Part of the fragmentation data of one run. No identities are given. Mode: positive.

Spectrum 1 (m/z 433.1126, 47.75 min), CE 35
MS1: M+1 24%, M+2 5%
271.054[999]

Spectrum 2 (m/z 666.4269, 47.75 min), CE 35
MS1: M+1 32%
265.067[32]
309.179[35]
353.110[39]
397.219[28]
605.211[35]
649.162[999]

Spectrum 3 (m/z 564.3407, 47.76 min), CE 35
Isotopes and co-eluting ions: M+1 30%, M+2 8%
190.999[145]
234.989[176]
278.931[105]
323.106[62]
365.182[22]
366.954[81]
411.030[66]
486.863[26]
529.030[999]

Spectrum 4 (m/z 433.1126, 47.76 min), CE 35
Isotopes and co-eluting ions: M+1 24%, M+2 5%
271.066[521]
272.034[999]

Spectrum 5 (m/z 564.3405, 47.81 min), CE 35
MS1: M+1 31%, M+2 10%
190.891[131]
235.090[175]
279.011[99]
323.045[55]
366.960[77]
411.084[64]
487.079[22]
528.998[999]

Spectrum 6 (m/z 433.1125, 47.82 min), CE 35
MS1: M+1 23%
271.088[999]

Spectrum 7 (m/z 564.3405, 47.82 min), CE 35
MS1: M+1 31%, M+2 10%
190.992[99]
234.991[124]
271.029[68]
278.929[88]
323.023[50]
367.042[69]
410.974[54]
433.189[34]
486.917[30]
529.039[999]
529.967[65]

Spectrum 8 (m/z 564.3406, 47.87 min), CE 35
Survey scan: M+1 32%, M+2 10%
191.005[148]
235.022[171]
279.008[118]
321.039[24]
322.981[83]
365.157[21]
366.999[91]
410.935[70]
486.906[32]
529.015[999]

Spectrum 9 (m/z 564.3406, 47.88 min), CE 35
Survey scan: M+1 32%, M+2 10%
190.965[90]
234.968[107]
271.159[43]
278.994[70]
323.098[56]
367.012[62]
410.959[56]
433.001[22]
486.932[26]
529.016[999]
530.096[70]

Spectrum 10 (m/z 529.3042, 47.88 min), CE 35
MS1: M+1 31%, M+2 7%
189.137[103]
191.066[999]
232.979[92]
234.989[711]
265.030[64]
267.043[45]
277.024[200]
279.022[294]
321.243[74]
322.900[155]
343.984[69]
360.405[33]
365.290[84]
367.095[235]
385.350[47]
398.101[116]
407.245[57]
442.225[33]
467.255[38]
469.089[62]
479.190[68]
483.401[88]
485.388[35]
486.990[129]
488.146[262]
507.190[43]
511.313[225]
512.400[55]

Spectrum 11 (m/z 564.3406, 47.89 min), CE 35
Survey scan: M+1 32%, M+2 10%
191.008[75]
192.013[53]
192.991[73]
235.048[85]
235.985[48]
237.086[101]
271.042[199]
272.116[280]
279.073[51]
280.031[38]
280.988[63]
323.016[28]
323.981[28]
325.050[38]
367.135[30]
368.060[37]
369.071[73]
411.093[36]
412.143[24]
413.076[28]
433.235[40]
434.112[138]
488.197[21]
488.997[33]
529.314[59]
530.284[450]
531.110[999]

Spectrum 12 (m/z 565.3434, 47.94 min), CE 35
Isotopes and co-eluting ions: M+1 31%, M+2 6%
190.991[87]
234.992[119]
271.046[35]
278.941[78]
322.942[65]
367.026[63]
410.968[57]
433.061[24]
529.004[999]
530.169[56]

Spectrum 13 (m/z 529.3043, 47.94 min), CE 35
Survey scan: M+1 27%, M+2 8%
178.933[32]
189.013[329]
191.012[999]
232.947[69]
235.027[664]
254.846[29]
265.059[51]
277.005[67]
279.008[384]
293.303[29]
321.203[104]
323.026[154]
349.174[51]
365.140[188]
367.013[235]
381.452[55]
409.227[31]
411.147[79]
443.117[30]
469.104[36]
483.259[61]
485.261[80]
488.086[98]
493.513[74]
501.562[35]
511.273[334]
514.276[33]
520.024[77]

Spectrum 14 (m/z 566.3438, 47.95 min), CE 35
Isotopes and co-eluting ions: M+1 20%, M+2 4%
191.028[67]
192.064[49]
193.046[71]
234.951[80]
235.976[71]
237.016[88]
271.013[181]
272.087[208]
279.109[54]
279.970[32]
280.904[65]
323.019[32]
324.009[31]
325.091[46]
366.991[31]
368.125[36]
369.047[64]
411.098[34]
411.983[20]
413.069[39]
433.117[44]
434.153[160]
528.865[35]
530.216[390]
531.085[999]

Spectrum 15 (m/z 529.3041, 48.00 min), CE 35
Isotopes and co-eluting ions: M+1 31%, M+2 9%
183.156[63]
188.990[283]
191.027[999]
207.147[99]
220.811[74]
235.108[436]
239.187[132]
267.105[56]
271.319[86]
278.904[204]
321.113[114]
322.856[279]
342.968[109]
353.113[94]
365.146[242]
367.195[197]
397.259[88]
405.904[83]
418.197[109]
442.539[77]
467.293[69]
471.270[113]
485.487[160]
488.479[77]
499.219[88]
511.527[617]
513.306[107]
514.312[67]

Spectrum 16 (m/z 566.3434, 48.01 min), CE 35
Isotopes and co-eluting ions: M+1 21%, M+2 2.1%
190.886[84]
192.001[54]
193.078[32]
234.917[97]
236.005[74]
236.978[43]
271.076[101]
272.136[134]
278.992[61]
279.955[48]
281.135[33]
323.216[34]
324.103[49]
325.004[22]
367.263[45]
368.063[46]
369.077[26]
411.053[21]
412.014[36]
413.059[29]
433.145[21]
434.158[102]
530.012[999]
531.036[500]

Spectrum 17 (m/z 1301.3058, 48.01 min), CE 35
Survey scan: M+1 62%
650.199[999]

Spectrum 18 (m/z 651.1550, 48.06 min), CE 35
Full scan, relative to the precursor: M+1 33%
271.073[599]
272.080[401]
273.044[351]
403.211[35]
404.257[35]
405.285[45]
519.109[157]
520.078[263]
521.058[999]
567.227[29]

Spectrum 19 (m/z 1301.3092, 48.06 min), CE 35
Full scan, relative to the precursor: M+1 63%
925.516[999]

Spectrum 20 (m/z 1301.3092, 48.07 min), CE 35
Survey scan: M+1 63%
1269.368[999]

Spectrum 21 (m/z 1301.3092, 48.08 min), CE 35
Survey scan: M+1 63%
393.168[164]
434.462[432]
518.986[205]
520.196[999]
809.445[394]
922.326[159]
1036.649[313]
1170.562[451]
1284.694[159]
1285.432[449]

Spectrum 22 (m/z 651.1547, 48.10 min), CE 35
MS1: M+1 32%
271.047[999]
272.091[621]
273.149[539]
405.221[39]
434.044[25]
435.234[55]
476.142[21]
477.171[43]
519.107[136]
520.225[311]
521.198[985]
566.277[22]
567.127[107]
635.257[23]

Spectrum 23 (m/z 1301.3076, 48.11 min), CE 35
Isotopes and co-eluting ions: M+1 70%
1212.520[999]
1257.364[488]

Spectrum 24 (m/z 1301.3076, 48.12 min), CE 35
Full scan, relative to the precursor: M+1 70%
1138.506[463]
1149.277[342]
1284.760[999]

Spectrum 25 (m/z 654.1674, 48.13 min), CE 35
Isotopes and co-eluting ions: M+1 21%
271.063[745]
272.025[934]
273.097[620]
274.134[324]
405.240[32]
406.198[21]
434.062[41]
435.098[40]
436.124[57]
477.083[33]
478.050[36]
503.246[22]
519.324[87]
520.145[275]
521.097[415]
522.194[999]
566.042[23]
567.034[29]
568.130[88]

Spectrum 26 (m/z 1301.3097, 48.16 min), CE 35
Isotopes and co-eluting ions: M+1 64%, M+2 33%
373.347[999]
565.221[294]
1006.562[776]

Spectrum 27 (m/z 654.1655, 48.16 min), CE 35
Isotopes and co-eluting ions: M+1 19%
271.039[809]
272.066[999]
273.081[656]
274.020[356]
405.114[21]
406.146[23]
433.201[23]
434.221[40]
435.089[43]
436.143[61]
477.187[25]
478.231[57]
519.107[74]
520.161[286]
521.106[444]
522.089[980]
567.273[50]
568.103[115]
636.158[25]

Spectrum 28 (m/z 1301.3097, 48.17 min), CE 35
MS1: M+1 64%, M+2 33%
539.449[640]
1093.444[999]
1127.601[930]
1284.968[573]

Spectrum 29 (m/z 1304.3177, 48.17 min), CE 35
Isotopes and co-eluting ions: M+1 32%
1142.515[910]
1171.683[999]

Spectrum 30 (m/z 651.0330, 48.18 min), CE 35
271.087[999]
433.102[59]
475.059[29]
519.138[571]
565.068[50]

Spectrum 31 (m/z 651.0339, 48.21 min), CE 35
271.088[999]
403.221[22]
433.034[50]
475.093[38]
519.139[599]
565.072[50]

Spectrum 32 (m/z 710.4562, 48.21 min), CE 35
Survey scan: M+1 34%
322.660[151]
651.681[296]
666.474[231]
693.065[999]

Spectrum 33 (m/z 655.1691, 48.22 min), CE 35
245.025[22]
271.033[582]
272.097[782]
273.081[999]
274.106[309]
275.129[165]
404.154[43]
405.281[21]
407.279[47]
433.135[26]
434.126[39]
435.091[29]
477.287[22]
478.266[32]
479.134[29]
504.879[25]
520.079[71]
521.060[464]
522.182[225]
523.099[896]
567.214[30]
569.078[223]
595.347[25]
611.477[26]
637.254[90]

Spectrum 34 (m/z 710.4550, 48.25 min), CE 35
548.290[949]
561.397[999]

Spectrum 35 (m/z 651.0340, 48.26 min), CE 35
271.080[999]
433.168[54]
475.146[41]
519.115[561]
565.123[51]

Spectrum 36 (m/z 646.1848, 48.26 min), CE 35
628.714[999]

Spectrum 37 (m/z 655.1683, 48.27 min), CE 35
270.988[620]
272.078[884]
273.097[999]
274.031[348]
275.123[172]
315.129[22]
437.034[76]
477.181[32]
478.327[41]
479.256[29]
503.123[22]
520.315[107]
521.143[390]
522.050[418]
523.198[959]
567.159[49]
568.146[78]
569.052[103]
611.235[29]

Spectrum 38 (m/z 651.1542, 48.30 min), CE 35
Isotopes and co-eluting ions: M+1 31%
271.011[999]
433.142[52]
475.187[25]
519.088[566]
565.072[61]

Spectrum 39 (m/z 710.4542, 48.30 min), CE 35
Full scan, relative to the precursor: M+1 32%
265.138[48]
309.105[40]
353.103[34]
397.103[31]
411.037[31]
529.217[23]
605.188[24]
649.343[28]
693.154[999]

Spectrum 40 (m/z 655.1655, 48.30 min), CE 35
271.157[551]
272.075[846]
273.110[708]
274.048[407]
274.965[153]
369.071[40]
437.217[57]
477.254[30]
479.203[21]
520.281[75]
521.202[310]
522.116[433]
523.117[999]
567.264[39]
568.256[40]
569.352[74]
611.138[36]

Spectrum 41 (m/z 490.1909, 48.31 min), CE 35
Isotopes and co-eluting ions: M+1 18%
312.076[374]
328.022[339]
463.180[405]
472.151[999]

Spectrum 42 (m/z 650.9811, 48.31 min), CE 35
271.086[999]
433.041[55]
475.086[36]
501.157[21]
519.122[591]
565.119[56]

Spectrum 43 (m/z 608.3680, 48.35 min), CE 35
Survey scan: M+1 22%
191.043[170]
234.989[184]
279.071[107]
322.995[119]
367.047[126]
410.905[82]
454.982[86]
486.802[21]
530.876[34]
573.009[999]

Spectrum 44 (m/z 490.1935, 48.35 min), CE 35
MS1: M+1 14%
293.327[434]
436.523[999]
454.576[929]

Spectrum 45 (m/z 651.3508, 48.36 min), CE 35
271.019[999]
403.208[21]
433.099[52]
475.096[25]
519.056[557]
565.102[51]

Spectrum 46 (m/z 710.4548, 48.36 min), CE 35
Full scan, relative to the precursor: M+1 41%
220.972[56]
334.262[46]
343.230[37]
353.851[40]
398.093[46]
411.099[27]
412.027[69]
486.217[56]
499.946[50]
649.246[31]
693.374[629]
694.305[999]
695.350[46]

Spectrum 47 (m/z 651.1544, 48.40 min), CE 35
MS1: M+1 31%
271.065[938]
272.044[958]
404.190[22]
433.238[32]
434.177[72]
476.138[53]
502.208[22]
519.087[222]
520.110[999]
566.130[95]

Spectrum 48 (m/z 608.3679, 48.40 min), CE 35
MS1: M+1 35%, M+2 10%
191.004[178]
235.038[210]
277.141[24]
278.882[130]
321.152[27]
322.848[91]
366.959[122]
410.997[80]
455.072[73]
573.035[999]

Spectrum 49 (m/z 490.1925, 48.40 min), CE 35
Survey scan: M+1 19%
435.755[719]
441.734[999]
445.014[329]
471.782[973]
472.492[601]

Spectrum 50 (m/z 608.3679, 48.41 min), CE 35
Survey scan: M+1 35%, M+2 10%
190.925[146]
192.076[62]
234.970[86]
235.977[80]
278.869[46]
279.691[50]
311.839[22]
367.087[51]
367.996[59]
411.133[39]
412.085[59]
455.992[68]
531.727[25]
573.382[183]
574.051[999]

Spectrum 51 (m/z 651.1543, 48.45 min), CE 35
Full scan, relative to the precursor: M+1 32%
271.078[999]
272.088[780]
273.087[453]
434.080[35]
435.122[56]
476.210[36]
477.197[39]
503.164[22]
519.144[188]
520.108[428]
521.084[764]
566.300[35]
567.180[71]

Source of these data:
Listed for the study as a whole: Petroselinum crispum, blank sample
Mass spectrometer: LTQ-FT (Thermo Fisher Scientific)
This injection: treatment: greenhouse grown; tissue: shoot; organism: Petroselinum crispum; cultivar: Paramount
Dataset: LC-MS analysis of parsley
Repository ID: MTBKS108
